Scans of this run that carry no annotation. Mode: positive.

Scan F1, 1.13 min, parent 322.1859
    m/z (Th)       Height
=========================
    113.0918           12
    153.1803           14
    157.1568           27
    199.0894           12
    222.7783           13
    257.2201           12
    260.1907           13
    263.3008           31
    277.1822           23
    279.9024           15
    286.1984           16
    287.2139           19
    304.2221          100
    305.2179           82

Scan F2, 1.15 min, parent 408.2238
    m/z (Th)       Height
=========================
     97.1341           49
     99.0295           54
    112.9561           46
    115.0507           30
    123.1315           37
    124.1294           20
    214.9336           20
    304.0290           22
    311.1290           24
    345.2289           44
    350.9529           28
    373.2123           50
    390.1589          100
    391.2635           83

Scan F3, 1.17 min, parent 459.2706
    m/z (Th)       Height
=========================
    269.2458           13
    329.2338           15
    339.3118           14
    341.2851           15
    355.0971           16
    361.0543           31
    385.2985           14
    401.0143           15
    403.3171           35
    406.3368           20
    414.2995           30
    418.1362           13
    440.9830           61
    442.0973          100

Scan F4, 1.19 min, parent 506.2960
    m/z (Th)       Height
=========================
    123.1365           36
    136.8799           23
    195.2015           22
    277.7766           28
    341.2283           34
    376.2307           54
    416.9386           24
    443.2827           51
    448.2321           24
    461.2993           48
    471.2694           77
    484.5192           33
    488.2854           58
    489.1624          100

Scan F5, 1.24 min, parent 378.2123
    m/z (Th)       Height
=========================
     97.1058           80
     99.1051           59
    101.0927           27
    113.1511           42
    123.1190           20
    155.0908           22
    157.2059           28
    231.0884           21
    247.7384           22
    315.2502           34
    318.1399           19
    343.1147           27
    360.2100           48
    361.2940          100

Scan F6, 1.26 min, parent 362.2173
    m/z (Th)       Height
=========================
     99.0085           58
    113.1367           31
    115.1319           15
    123.0968           10
    141.0850           10
    153.0748           12
    157.1385           19
    232.2589           13
    263.9929           11
    271.2325           14
    299.2180           19
    317.1061           37
    327.2128           15
    345.2993          100

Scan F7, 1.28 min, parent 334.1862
    m/z (Th)       Height
=========================
     78.9717           22
    101.0876           30
    113.1345           21
    115.0616           32
    145.0129           24
    148.9970           22
    167.2149           38
    168.9829           39
    243.0656           46
    271.2655           31
    289.2806           24
    299.2941           21
    316.2739           41
    317.2385          100

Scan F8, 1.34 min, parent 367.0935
    m/z (Th)       Height
=========================
    123.0204            5
    178.9774            3
    181.2050            3
    237.0498            3
    251.2594            3
    265.2521            6
    279.2469            4
    289.2542            5
    307.1888           12
    309.0026          100
    321.2453            4
    331.2209            7
    340.1098           30
    349.2009           25

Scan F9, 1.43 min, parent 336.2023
    m/z (Th)       Height
=========================
     97.1244           25
    131.0699           19
    155.0579           15
    158.0933           24
    206.2603           23
    222.2434           17
    248.1276           18
    264.2571           17
    277.1161           13
    291.2241           19
    301.2636           13
    308.3062           15
    318.3011          100
    319.2431           54

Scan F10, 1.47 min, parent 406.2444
    m/z (Th)       Height
=========================
     97.1352           14
    108.9975           17
    227.1369           17
    243.3041           15
    247.9710           16
    276.2539           22
    318.1384           17
    343.2840           35
    346.2138           27
    347.1508           17
    361.2308           31
    371.3658           30
    388.4229           70
    389.3789          100

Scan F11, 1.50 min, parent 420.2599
    m/z (Th)       Height
=========================
     97.0744           15
    113.0845           12
    115.1207           14
    139.1399           11
    155.0836           12
    290.2613           17
    323.1185            9
    357.3024           16
    361.8616           15
    373.9917            9
    375.2703           20
    385.2886           35
    402.1467           53
    403.2820          100

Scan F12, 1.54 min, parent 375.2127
    m/z (Th)       Height
=========================
    151.9981           24
    245.2872           26
    247.3026           39
    255.2771           27
    277.0020           27
    282.9150           29
    293.1938           32
    299.3670           23
    311.3432           25
    315.2603           23
    340.2941           46
    357.2990           73
    358.2704          100
    359.1765           40

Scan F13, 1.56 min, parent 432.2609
    m/z (Th)       Height
=========================
    125.0931           17
    275.1982           22
    289.3076           17
    303.2679           39
    321.0330           16
    323.0246           19
    373.0440           27
    374.2529           16
    375.3889           16
    388.3138           18
    389.1603           26
    397.3651           26
    415.2818           68
    416.3048          100

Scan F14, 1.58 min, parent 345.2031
    m/z (Th)       Height
=========================
    113.0864            6
    122.9967            5
    125.0246            5
    155.1033            6
    183.0960            5
    265.3206           11
    271.0714            5
    283.2350            9
    286.9236            9
    295.2134           12
    301.1953           21
    311.2278            9
    328.3336           18
    329.2226          100

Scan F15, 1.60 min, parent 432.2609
    m/z (Th)       Height
=========================
    113.0378            7
    123.1461            6
    141.1414            6
    193.1813            5
    299.3456            8
    320.9435            9
    344.0918            8
    369.3157           20
    371.1225            5
    381.2810            7
    387.2807           15
    397.3308           19
    414.3505           18
    415.3002          100

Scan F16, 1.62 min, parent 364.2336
    m/z (Th)       Height
=========================
     99.1390           44
    101.1255           31
    115.1016           81
    123.0718           27
    171.1125           25
    175.0381           24
    241.1505           28
    297.1215           24
    301.2857           33
    308.1429           37
    327.8262           32
    329.0472           48
    346.2423           93
    347.1323          100

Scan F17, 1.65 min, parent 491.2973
    m/z (Th)       Height
=========================
    155.1945           11
    253.2644           15
    285.2493           12
    307.2091           13
    321.3407           15
    358.3835           15
    393.0153           15
    406.1861           24
    411.0616           14
    431.4388           23
    447.1587           14
    456.4946           27
    473.1400          100
    474.2229           48

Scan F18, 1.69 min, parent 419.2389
    m/z (Th)       Height
=========================
     99.0415           13
    248.0941           13
    265.2854           13
    275.3183           52
    301.3459           11
    314.1292           14
    356.1557           13
    357.2725           12
    359.0282           38
    363.1558           18
    374.4402           17
    383.3141           35
    401.2189          100
    402.4144           35

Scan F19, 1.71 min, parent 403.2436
    m/z (Th)       Height
=========================
    145.1720           16
    170.1107           12
    186.1256           16
    211.0496           11
    245.0694           15
    255.2673           12
    283.2559           20
    305.1437           10
    315.1706           34
    340.2841           12
    367.7561           11
    385.3503           56
    386.2774          100
    387.2199           17

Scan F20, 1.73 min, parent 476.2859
    m/z (Th)       Height
=========================
    216.1880           10
    258.2689           14
    291.1638           10
    347.3859           19
    351.2802           17
    382.2759            9
    389.2225           17
    403.2675           22
    417.1895           45
    418.9754           17
    433.1621           21
    459.0551           73
    460.2295          100
    466.5170           28

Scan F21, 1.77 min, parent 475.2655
    m/z (Th)       Height
=========================
    270.2773           16
    285.0382           32
    325.3316           16
    343.1259           17
    363.2145           39
    387.1674           23
    394.0708           19
    401.1602           17
    415.1382           24
    419.2668          100
    431.1205           21
    440.3362           21
    457.2988           88
    458.3554           94

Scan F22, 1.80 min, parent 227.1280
    m/z (Th)       Height
=========================
     99.0989            2
    135.1400           12
    139.1501            4
    153.1975            5
    167.1569           19
    169.0589          100
    171.0443            4
    181.1996           20
    186.0878            3
    191.2014           40
    209.1578           72

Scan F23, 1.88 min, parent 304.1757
    m/z (Th)       Height
=========================
     99.1280            9
    113.1543            8
    123.0314            4
    127.1059            4
    169.1957            4
    185.1425            6
    244.2273            8
    251.0955            4
    259.0330            8
    260.1037            5
    268.1221            7
    269.1971           17
    286.2355           21
    287.1960          100

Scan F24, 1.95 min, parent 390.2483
    m/z (Th)       Height
=========================
    112.9990            8
    125.1608            7
    157.1356           13
    187.1192            8
    260.2940           21
    304.8630           10
    306.3354            9
    313.1718            8
    327.2640           21
    344.2035            8
    345.1843           20
    355.1846           18
    372.4349           31
    373.2932          100

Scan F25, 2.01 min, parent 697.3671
    m/z (Th)       Height
=========================
    239.1678           12
    275.0077           10
    323.3112          100
    334.0101           14
    340.0043           54
    437.3490            9
    455.5196            9
    461.0929           15
    466.6989           10
    577.3500           22
    584.6815           10
    599.0435            9
    678.8710           12
    680.3049           87

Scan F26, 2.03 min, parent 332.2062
    m/z (Th)       Height
=========================
     99.0871            4
    111.1328            7
    113.0436            6
    169.0475           19
    213.2110            5
    255.1167            8
    257.0988            5
    269.2887            8
    272.0263            7
    287.2352           18
    290.7668            8
    297.2112           16
    314.1633           18
    315.2130          100

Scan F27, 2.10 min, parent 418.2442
    m/z (Th)       Height
=========================
     99.0535            9
    153.1671            9
    157.1728           16
    288.2571           11
    299.1652           12
    330.2109           10
    341.2878           10
    355.3129           29
    358.3699           16
    373.2811           24
    382.2085           12
    383.1984           30
    400.3221           48
    401.3277          100

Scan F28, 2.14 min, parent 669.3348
    m/z (Th)       Height
=========================
    171.2153            6
    207.2130            5
    277.2992           10
    295.2534           54
    339.9646           23
    361.0278            5
    425.3552            6
    484.3734            9
    532.5077            7
    553.3959            5
    609.5906           19
    650.9929           19
    652.3665          100
    653.3181            6

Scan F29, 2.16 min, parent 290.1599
    m/z (Th)       Height
=========================
    169.1122            8
    185.2010            3
    227.1276           17
    231.1040            2
    239.2748            3
    249.1017            2
    255.2701            2
    272.2377           11
    273.1550          100

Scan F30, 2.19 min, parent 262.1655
    m/z (Th)       Height
=========================
    128.9161            3
    139.0957            3
    164.0591            5
    165.0361            3
    199.0949            6
    202.0247            3
    205.2414            3
    217.2294           11
    218.1740           14
    219.2543            4
    220.8319           21
    222.0944            4
    227.1496           35
    245.1798          100

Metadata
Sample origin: Homo sapiens
MS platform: LTQ Orbitrap Velos
Sample: material: primary human microvascular endothelial cells; method: lipidomics, positive mode, HSS T3 column, LTQ Orbitrap Velos; time: 48 h; treatment: mock infection; extract: MPLEx chloroform phase (lipids)
Project: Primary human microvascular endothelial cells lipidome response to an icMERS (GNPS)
